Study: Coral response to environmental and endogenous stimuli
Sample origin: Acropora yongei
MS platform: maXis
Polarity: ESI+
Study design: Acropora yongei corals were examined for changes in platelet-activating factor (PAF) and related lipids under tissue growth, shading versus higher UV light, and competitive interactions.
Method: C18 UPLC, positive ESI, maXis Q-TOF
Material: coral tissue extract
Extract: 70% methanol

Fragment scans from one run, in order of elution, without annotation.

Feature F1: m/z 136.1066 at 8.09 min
91.0528:12
94.0683:10
103.0557:15
105.0614:7
106.0665:21
117.0815:11
119.0732:11
120.0814:46
120.1157:11
121.0888:100
121.1649:5
121.8406:6
121.8757:3
122.0958:16
122.9922:6
134.0963:27

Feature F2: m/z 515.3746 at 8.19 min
116.0395:86
161.1008:90
171.0013:63
191.1126:75
207.1422:65
209.0830:63
211.0242:78
219.1024:90
224.9322:100
225.9183:67
235.0912:63
239.1271:69
250.1645:61
258.9437:93
305.2500:67
329.1642:75
392.1774:60
401.1231:83
445.3216:58
446.2712:56
453.2860:89
475.2875:61

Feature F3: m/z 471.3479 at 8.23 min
129.9884:41
139.0749:56
148.0807:39
158.9634:79
167.0659:40
181.0845:39
193.1180:42
195.0643:40
195.0949:50
197.9658:51
200.9523:100
223.1330:40
239.0748:41
262.2528:43
263.9314:45
317.2042:40
334.0967:50
362.2771:44
407.3090:43
411.2466:45
423.3328:51
468.3536:37

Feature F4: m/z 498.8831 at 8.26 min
114.0581:14
158.9623:28
169.0518:19
194.0864:15
205.0757:14
213.0635:16
221.0738:16
221.9713:17
226.9509:100
231.0010:16
237.0809:17
280.8972:14
294.9374:18
362.9312:15
363.3307:15
371.2474:14
392.2744:19
405.1894:17
432.1103:17
438.2880:15
495.3669:17
497.3386:38

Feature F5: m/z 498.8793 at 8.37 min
131.0795:13
149.0945:14
158.9635:56
193.0845:16
203.0605:14
209.0798:14
219.0696:14
219.1020:13
226.9536:100
237.0723:22
245.0689:13
287.0991:16
309.2856:15
379.3329:14
391.3180:15
430.2970:16
431.2759:15
455.3808:13
457.3279:15
496.3879:19
497.2590:13
497.3197:25

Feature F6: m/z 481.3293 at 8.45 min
104.1058:94
137.0356:67
149.0969:56
177.0232:64
181.0494:73
189.0927:72
193.0761:65
210.9053:58
221.0861:64
222.0518:51
230.9228:57
257.0987:53
266.1016:67
272.9858:54
341.2309:60
361.0766:53
361.2544:48
376.3348:67
441.3335:100
473.6566:54
479.3319:83
479.4261:48

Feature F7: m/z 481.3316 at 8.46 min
147.0917:100
153.0473:92
167.0759:95
175.0745:66
181.0870:92
195.0668:97
232.9172:69
241.0973:69
323.2294:70
335.2540:70
341.2163:69
349.8319:77
356.2712:91
359.2525:77
360.2490:75
405.2906:72
413.2583:94
461.3503:75
463.3398:78
464.3474:81
479.2737:75
479.3414:98

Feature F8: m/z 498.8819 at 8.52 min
137.0613:15
147.0892:14
158.9662:34
173.0501:12
173.1103:21
185.0776:15
194.9306:14
200.9504:12
201.0124:17
209.0711:14
226.9523:100
227.9476:12
259.0618:14
294.9415:17
373.2256:15
423.2133:17
452.3366:15
459.3091:13
465.3427:17
496.2831:14
496.3580:16
497.3211:14

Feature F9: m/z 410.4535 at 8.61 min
107.0894:50
112.0800:26
121.0993:29
134.0932:37
144.1716:31
161.0933:26
163.0721:33
163.1077:33
179.0683:33
186.2197:100
191.1072:37
228.1464:28
242.2828:37
243.2875:28
267.0868:37
375.1822:25

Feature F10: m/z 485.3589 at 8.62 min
121.0665:78
133.0651:54
137.0546:77
137.1339:65
163.0315:57
169.0707:77
177.0474:100
179.0710:84
187.0788:77
188.0956:74
201.0448:67
220.9565:74
232.9814:74
239.0472:58
287.2313:61
288.2407:96
329.1680:55
415.3129:59
421.2957:62
439.2822:64
447.3358:62
465.2579:61

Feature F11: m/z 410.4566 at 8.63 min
107.0492:59
116.9844:41
123.1178:46
137.0589:56
140.9562:34
151.0375:60
153.0226:41
158.1868:64
163.1454:41
168.0393:42
186.2198:100
187.2219:54
242.2759:42
287.1529:37
289.2137:49
291.1258:37
294.1762:43
297.1500:41
327.0510:37
349.2252:46
352.1956:37
408.1922:38

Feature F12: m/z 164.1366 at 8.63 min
103.0535:13
120.0830:11
121.0836:13
134.0956:42
135.1038:100
136.1099:11
149.1209:26
150.1192:13
162.1276:10

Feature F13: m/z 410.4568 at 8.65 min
109.0996:55
111.0770:89
125.0554:68
139.0779:61
158.1887:64
167.0682:62
182.9880:75
186.0129:55
186.2233:100
192.9988:58
193.0485:51
199.0927:46
242.2823:55
267.1155:50
341.1721:43
342.2943:74
388.2729:54
408.2970:46

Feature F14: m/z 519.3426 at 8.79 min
135.0441:47
141.0531:51
183.1361:46
199.0450:60
200.9517:45
201.0886:49
207.1075:72
215.1111:52
217.0859:62
243.0667:58
382.3040:51
401.3577:56
404.9300:40
431.3173:40
451.3256:44
457.3578:44
457.8048:45
459.3390:49
471.3250:62
495.3481:49
503.3709:52
517.3508:100

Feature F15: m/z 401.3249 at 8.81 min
109.1022:38
123.1149:25
129.0500:25
135.1181:41
138.1370:44
145.0634:25
145.0971:40
147.1152:36
159.1152:44
163.1110:45
163.1488:25
173.1345:36
175.1094:55
177.0166:33
189.1286:26
199.1088:28
229.1532:25
313.2909:27
325.2924:27
341.2848:38
365.3213:34
383.3295:100

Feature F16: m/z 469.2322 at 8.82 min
109.0659:6
119.0842:6
125.0207:6
129.9877:5
145.0993:4
181.0836:5
183.0949:4
191.0703:5
197.0948:7
200.9496:5
211.0953:4
293.1726:4
297.2760:4
305.2409:8
315.0935:4
391.3048:4
401.2600:100
401.3282:5
402.2644:37
403.2631:12
430.2005:4
448.3270:5

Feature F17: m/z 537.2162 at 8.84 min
133.0719:12
157.0098:10
158.9659:11
159.0136:11
170.1021:12
171.0742:11
179.1029:9
184.0695:9
200.9516:27
217.0775:12
229.1244:10
248.1039:10
275.1246:9
401.2646:100
402.2659:35
403.2639:12
419.2888:9
455.3732:11
471.2957:11
475.3744:12
517.3661:10
535.3606:17

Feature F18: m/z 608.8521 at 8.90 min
111.0857:19
135.0491:17
175.0329:17
181.0849:19
195.0563:18
195.1119:18
200.9518:100
217.1306:16
226.9523:22
235.1343:16
270.9749:18
277.1525:16
286.1331:20
294.9425:18
329.1741:16
347.1766:17
367.3446:16
421.3376:18
422.3268:18
505.3526:17
590.4825:17
605.3932:16

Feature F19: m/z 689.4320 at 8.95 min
158.9669:62
189.0465:73
226.9524:100
302.1114:57
311.1581:52
391.3188:55
403.3424:58
417.3269:78
447.3431:54
448.3590:56
463.3477:58
477.3420:62
479.3181:52
493.3711:52
529.3370:59
536.4211:66
555.3545:64
565.4980:66
569.3854:57
584.0770:53
622.4089:68
687.4530:82

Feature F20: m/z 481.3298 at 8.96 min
95.0107:14
140.1473:14
145.0978:13
147.0799:14
163.0709:25
181.0820:15
185.0889:14
198.1199:18
219.1320:13
264.2420:15
265.1097:14
319.2671:15
329.2474:16
335.1454:15
359.2079:14
391.2559:13
391.3177:14
415.2784:100
415.3656:13
416.2833:22
419.3568:15
479.2791:16

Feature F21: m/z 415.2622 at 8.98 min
125.0603:45
126.0660:41
129.9841:42
135.0803:57
147.1139:40
150.1274:50
153.0922:20
165.1297:19
173.0219:54
176.1167:68
188.7924:37
191.0307:100
192.0357:27
251.8455:19
305.2518:57
306.2492:40
309.9907:17
326.0381:50
346.0577:39
349.2787:50
397.2668:28
413.3033:48

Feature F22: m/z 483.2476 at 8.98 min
121.0622:6
131.0857:5
147.0825:6
157.0873:6
158.9599:6
179.0659:5
189.0934:5
191.0249:8
193.0907:5
261.1201:4
330.2597:5
346.2465:5
349.1671:4
377.1976:5
392.3121:6
412.3903:5
413.2597:4
415.2801:100
416.2823:10
417.2802:5
449.3253:4
481.2586:4

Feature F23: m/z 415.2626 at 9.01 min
93.0674:64
105.0718:58
107.0826:61
125.0602:67
129.9908:47
131.0868:34
143.0722:57
149.0221:21
150.1269:98
160.1174:25
191.0340:100
193.0380:36
197.1073:43
199.1523:35
243.1667:44
287.1910:47
301.1440:41
303.1227:42
350.2015:64
413.2875:64
413.3445:47

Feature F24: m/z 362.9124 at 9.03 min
90.9727:24
91.0505:11
149.0334:19
158.9613:100
159.9704:18
163.9799:26
207.1442:23
226.9503:55
227.9560:18
231.0523:25
232.0547:20
262.2626:30
263.2065:17
263.2485:31
304.2550:20
321.1708:19
360.3878:14
361.1438:18
361.1897:23
361.2648:22

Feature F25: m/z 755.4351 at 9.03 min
158.9602:14
209.1166:14
226.9415:14
295.9499:16
346.0074:18
400.1136:15
419.3154:15
433.3148:15
482.3620:15
485.3125:14
487.3050:15
502.3476:16
539.3773:17
551.2366:16
573.4550:14
577.3983:16
605.4189:15
667.2609:18
668.8760:14
687.4760:100
688.4771:95
693.0239:22

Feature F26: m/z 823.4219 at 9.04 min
158.9627:12
226.9445:16
243.9385:11
258.9554:13
277.1009:12
301.2216:11
335.0454:11
341.1786:15
365.2839:14
394.2950:11
404.9089:11
405.3116:15
428.2713:11
437.3301:13
482.1347:11
484.3177:11
533.3440:13
576.4088:11
605.2573:16
687.4796:100
688.4701:18
689.4902:12

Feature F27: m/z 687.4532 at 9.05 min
157.0912:64
181.0890:57
226.9503:67
249.1633:63
280.1736:63
289.2095:59
335.1143:65
346.1701:57
395.1368:63
407.3109:59
417.3165:57
430.9067:56
515.3570:56
528.3868:64
529.3433:65
579.3650:59
594.3635:63
627.4294:63
645.4390:94
660.4252:60
670.4270:100
685.4323:56

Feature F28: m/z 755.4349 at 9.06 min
158.9624:15
189.0072:16
227.0583:17
227.9570:19
419.2743:15
433.3228:18
447.3416:16
477.1960:16
492.3611:15
496.3480:14
549.3087:25
576.5804:19
619.2715:15
621.4468:20
649.4496:18
667.5020:14
686.4326:18
687.4784:100
687.5593:17
688.4896:48
689.4288:17
689.4882:27

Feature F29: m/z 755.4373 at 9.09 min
226.9521:25
265.9525:16
352.9098:26
387.2934:14
405.1586:19
418.8687:15
472.9001:14
518.4767:13
540.4936:17
551.4680:15
611.3853:13
612.8477:15
629.3986:13
634.9077:15
684.3931:13
686.9570:15
687.3796:13
687.4777:100
688.4880:27
689.5040:13
751.5549:13
753.0069:14

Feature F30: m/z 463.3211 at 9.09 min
107.0801:43
107.9695:57
125.0241:77
183.0929:59
219.0990:78
221.1807:47
226.9479:52
231.0951:35
285.9333:53
315.1474:60
329.2428:55
394.2167:57
403.3494:36
405.2782:40
423.3359:40
425.3365:64
448.3452:42
451.6508:41
460.8883:35
461.3225:63
461.3662:100
461.4097:52

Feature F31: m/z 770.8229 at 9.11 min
174.9980:18
184.0756:16
191.0296:15
226.9496:100
238.0721:13
250.1796:14
294.9365:13
343.1414:14
362.9251:41
407.1795:15
430.9152:17
430.9699:13
499.3308:13
500.2943:14
518.4913:14
525.9299:14
547.3947:13
632.4570:19
702.3981:18
706.8463:14
709.7859:16
710.5071:14

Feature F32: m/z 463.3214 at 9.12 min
123.0427:90
142.9979:63
161.1030:75
180.1000:78
205.1273:75
226.9480:67
237.0875:90
253.1063:58
259.0905:58
281.1013:52
293.1667:52
321.2679:72
329.2386:100
330.2404:78
348.2292:72
349.2624:73
363.2011:97
399.2193:70
447.3345:51
460.9183:64
461.2345:63
461.3283:55

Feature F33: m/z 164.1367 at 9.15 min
83.0666:6
105.0738:9
107.0750:12
120.0817:23
121.0879:15
122.0649:12
122.0824:10
132.0729:4
134.0947:67
135.1031:100
136.1079:34
146.0920:20
147.0799:10
148.0832:11
148.1115:9
149.1212:29
164.1400:21

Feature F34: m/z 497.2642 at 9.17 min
90.9787:4
104.9940:3
143.0861:3
145.1047:3
158.9623:16
165.1164:3
195.1725:3
226.9526:4
429.2936:100
430.2997:34
431.2964:8
455.2833:3
465.3601:4
495.2928:5

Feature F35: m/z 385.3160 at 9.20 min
97.0698:13
113.0591:11
115.0762:13
116.0754:12
125.0603:100
126.0591:18
126.9203:7
126.9561:5
127.0728:9
141.0527:10
143.0702:36
144.0753:9
159.1107:6
173.0758:8
245.2147:7
316.1616:12
324.3272:12
325.1707:6

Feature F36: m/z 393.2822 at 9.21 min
94.0390:11
107.9673:9
121.0287:15
125.0952:8
135.0453:22
149.0229:100
150.0256:20
150.8343:5
151.1448:5
153.0530:14
167.0369:9
170.0521:12
171.0683:7
171.1126:9
191.0623:8
238.9108:10
263.1584:8
281.1715:21
282.1662:10
320.3084:12
324.3280:12
378.1778:12

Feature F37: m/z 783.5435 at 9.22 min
131.0861:3
226.9460:3
264.2635:3
281.1675:3
281.9322:3
301.1596:3
309.1250:4
378.9522:3
393.2943:100
394.2994:31
401.2610:3
404.9235:4
411.2651:3
413.2652:69
414.2708:21
415.2742:5
417.2881:8
443.9433:3
446.8940:3
523.3489:4
553.9133:3

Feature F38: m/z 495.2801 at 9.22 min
133.0599:19
147.0430:20
158.9622:39
179.1075:19
205.0785:28
222.0484:19
226.9492:23
234.1057:16
235.0994:24
297.0774:16
323.1499:18
333.2847:17
354.3533:22
395.1215:22
398.8091:19
429.2903:100
430.2943:41
431.3659:17
435.1313:19
439.3219:20
455.3500:19
493.3557:23

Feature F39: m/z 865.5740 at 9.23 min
171.0371:11
207.1299:10
226.9505:15
362.9313:11
375.9442:13
393.2950:100
393.3630:10
394.2950:16
414.2815:11
419.3563:10
441.3055:10
483.2831:10
485.3302:10
495.2992:72
496.3039:16
540.9015:11
593.2785:12
595.2572:11
595.2912:12
596.8801:11
661.3417:10
845.6414:10

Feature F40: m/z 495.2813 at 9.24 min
109.0311:24
120.0524:29
150.1243:27
153.0524:32
158.9670:58
187.1167:26
189.1284:26
191.1041:31
205.2074:18
213.0467:28
219.1052:25
226.8733:26
226.9500:65
235.0971:30
314.1453:32
392.3110:37
427.3260:26
429.2878:100
430.2963:54
434.3691:17
478.5031:39
493.3484:22

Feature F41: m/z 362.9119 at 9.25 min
90.9730:33
97.0976:19
158.9642:100
159.9634:12
167.1866:8
169.0419:30
209.0713:33
225.9121:25
226.9522:25
237.2165:12
295.1161:19
347.2981:22
361.1776:38
361.2641:27

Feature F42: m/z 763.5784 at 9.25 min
133.9847:10
184.0757:10
200.9515:18
203.1088:10
223.0585:8
223.1180:9
226.9541:11
233.2211:9
279.1331:8
280.0548:9
283.0837:11
352.9000:9
391.2838:9
391.3305:10
393.2968:100
394.3015:29
395.3007:9
397.1587:9
408.3093:9
413.2828:10
421.8997:9
631.4503:8

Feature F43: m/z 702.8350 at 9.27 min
188.0489:11
219.0993:10
226.9496:100
227.9517:10
249.0701:11
265.9656:10
287.0589:11
362.9258:42
377.2546:10
377.2982:17
379.3333:11
389.0972:12
407.3127:11
429.2866:10
430.9072:21
438.5083:11
472.3932:10
499.3409:10
546.3950:11
635.3442:12
641.4839:10
669.4088:11

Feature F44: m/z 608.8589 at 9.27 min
113.0553:20
181.1166:18
200.9517:100
207.1020:17
209.1145:15
226.9476:19
249.1549:19
268.9359:16
270.9801:17
336.9274:93
383.2037:16
389.3092:16
391.3184:16
404.9155:33
471.2952:16
472.8997:15
494.3525:16
553.4140:16
576.8649:20
590.4328:17
605.4322:27
606.4409:27

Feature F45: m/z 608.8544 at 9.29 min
135.0746:14
139.1104:16
151.0698:20
168.0734:15
184.0724:15
200.9501:100
226.9502:15
242.9268:14
265.1521:14
265.9629:23
268.9605:18
313.1804:15
336.9279:75
338.9199:25
362.9190:15
378.3192:15
404.9165:31
472.8974:18
505.3704:16
511.3968:14
582.3043:14
605.4304:18

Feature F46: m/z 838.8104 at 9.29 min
158.9670:18
225.8409:20
226.9519:100
294.9286:14
294.9502:18
295.0177:17
333.9481:15
360.9304:17
362.9300:32
363.9311:19
371.1727:19
404.9193:15
423.1656:15
429.3082:19
430.9199:45
497.2872:15
498.8939:38
498.9187:24
499.9136:15
635.4811:16
675.3862:17
835.6636:18

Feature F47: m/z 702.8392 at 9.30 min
92.9849:27
226.9508:98
235.1312:20
294.9339:62
337.1160:25
347.1209:20
362.9273:63
390.2610:24
405.3038:23
430.9133:100
483.3707:21
498.9059:41
499.2463:22
503.3234:23
543.3673:27
565.4182:37
590.4874:23
634.8962:21
647.4467:21
658.8706:23
674.4194:22
685.4208:28

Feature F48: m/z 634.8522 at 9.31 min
107.0486:11
158.9641:29
161.0631:12
163.0722:11
165.0580:13
173.0558:11
175.9477:12
217.1393:14
226.9512:100
227.9572:12
359.8875:11
362.9298:21
417.3054:12
434.3328:12
474.3253:11
489.1194:13
499.3529:12
501.3575:22
561.4028:13
617.4791:11
618.5576:13
631.4421:16

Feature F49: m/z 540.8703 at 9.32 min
141.0512:10
158.9662:14
198.9585:10
200.9517:100
209.0804:8
225.1296:9
226.9523:13
268.9474:11
271.1157:8
312.1562:11
448.9202:12
469.3194:10
473.3506:10
478.3582:12
482.3428:12
497.3226:12
510.8387:15
520.5781:11
537.6237:12
538.4008:10
539.3294:10
539.3664:9

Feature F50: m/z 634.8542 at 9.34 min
158.9641:36
169.1992:20
217.1176:20
226.9493:100
227.9495:17
280.8905:16
294.9317:31
295.9533:16
296.9093:20
311.1251:21
357.2099:16
357.7705:18
362.9270:24
378.2977:16
434.8863:18
470.2960:19
473.3480:16
499.3279:16
505.3451:21
577.2979:19
577.4271:18
631.4180:18

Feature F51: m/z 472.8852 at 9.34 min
129.9901:19
151.0738:24
154.1321:23
159.0505:22
189.0949:26
197.9733:18
200.9501:100
205.1212:19
243.9387:16
266.9619:28
272.0915:15
310.9461:19
364.1758:23
401.3406:25
405.2975:15
407.1948:24
407.3112:22
429.3345:24
469.3772:18
470.3941:39
471.3492:19
471.3563:17

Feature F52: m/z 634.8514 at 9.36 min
90.9745:16
169.1034:9
176.0786:11
176.9723:10
187.0778:10
196.1071:11
221.0787:12
226.9496:100
257.1139:13
294.9372:16
348.9417:11
405.3533:10
427.3202:11
430.9044:10
475.3633:12
491.3505:11
500.4356:10
538.3975:10
557.4407:10
587.3761:15
587.4312:10
588.4011:13

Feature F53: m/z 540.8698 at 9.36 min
132.0516:18
200.9516:100
201.0682:13
221.9711:13
226.9524:17
255.1137:14
267.9317:14
268.9331:16
283.1094:13
299.1630:13
336.9242:41
362.9271:13
363.2912:17
383.3330:25
394.2948:14
404.9226:16
438.1793:20
447.9060:12
468.8123:18
481.3613:16
537.4421:17
538.3900:12

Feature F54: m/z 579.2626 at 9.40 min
121.0623:8
131.0504:7
200.9483:8
216.0412:7
226.9511:8
239.9747:9
242.9311:11
253.1549:7
289.1778:9
301.2237:7
321.1159:7
337.1857:8
379.9044:11
443.3128:100
444.3156:31
444.3781:8
445.3141:22
472.3514:7
519.3443:8
536.3576:7
577.3937:19
577.4288:12

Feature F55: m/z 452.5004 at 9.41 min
107.0827:74
119.0865:57
125.0915:71
125.1316:72
133.0676:53
147.0788:59
148.0835:72
165.0915:100
171.1006:77
191.1061:50
228.2881:64
234.1011:50
249.1368:51
270.3137:62
277.1359:52
305.2368:56
329.1288:59
329.1794:56
391.3153:65
392.3084:50
397.1917:62
450.3808:62

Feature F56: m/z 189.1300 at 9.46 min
106.9077:14
120.0855:17
130.9594:18
134.0954:100
135.0999:13
145.0861:15
146.0851:13
148.1102:30
149.1193:48
150.1175:13
158.0818:15
160.1127:17
161.1138:18
170.0272:10
171.0954:16
172.1044:12
174.1152:16

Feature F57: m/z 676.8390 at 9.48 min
119.0880:20
158.9653:36
200.9498:100
203.0601:18
226.9605:32
270.9756:20
319.0952:19
336.9272:40
339.0868:19
363.2803:19
371.1709:20
373.2250:23
393.2922:19
404.9050:21
489.3680:19
587.4127:20
603.3646:22
624.4738:21
631.4658:21
657.4735:25
673.4861:25
674.4624:20

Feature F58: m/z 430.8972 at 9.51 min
90.9774:39
147.0437:12
151.1479:13
158.9650:100
160.0442:6
226.9499:18
250.8923:11
271.1089:9
271.1908:12
384.3387:10
390.3785:8
396.2515:11
413.2348:16
428.2980:15
429.2734:12
429.3222:11

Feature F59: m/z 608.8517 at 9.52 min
115.0512:10
135.0467:12
147.0461:9
158.9634:11
169.0370:11
184.0776:10
197.9883:9
200.9513:100
220.0993:11
226.9510:17
230.9294:10
243.9446:10
253.1418:10
265.9644:13
268.9425:11
336.9261:15
447.9210:10
500.3893:9
543.3544:10
561.6381:10
589.4416:9
606.4996:9

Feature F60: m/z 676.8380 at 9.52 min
124.0074:28
158.9615:39
200.9497:44
211.0879:25
221.0748:21
233.1120:27
293.2527:23
336.9271:100
366.1475:23
391.3149:23
404.9131:89
406.9237:23
420.8919:23
472.9050:26
474.8886:25
503.3831:32
516.3724:22
541.4386:25
606.4457:25
611.4540:33
673.4755:49
674.4544:31
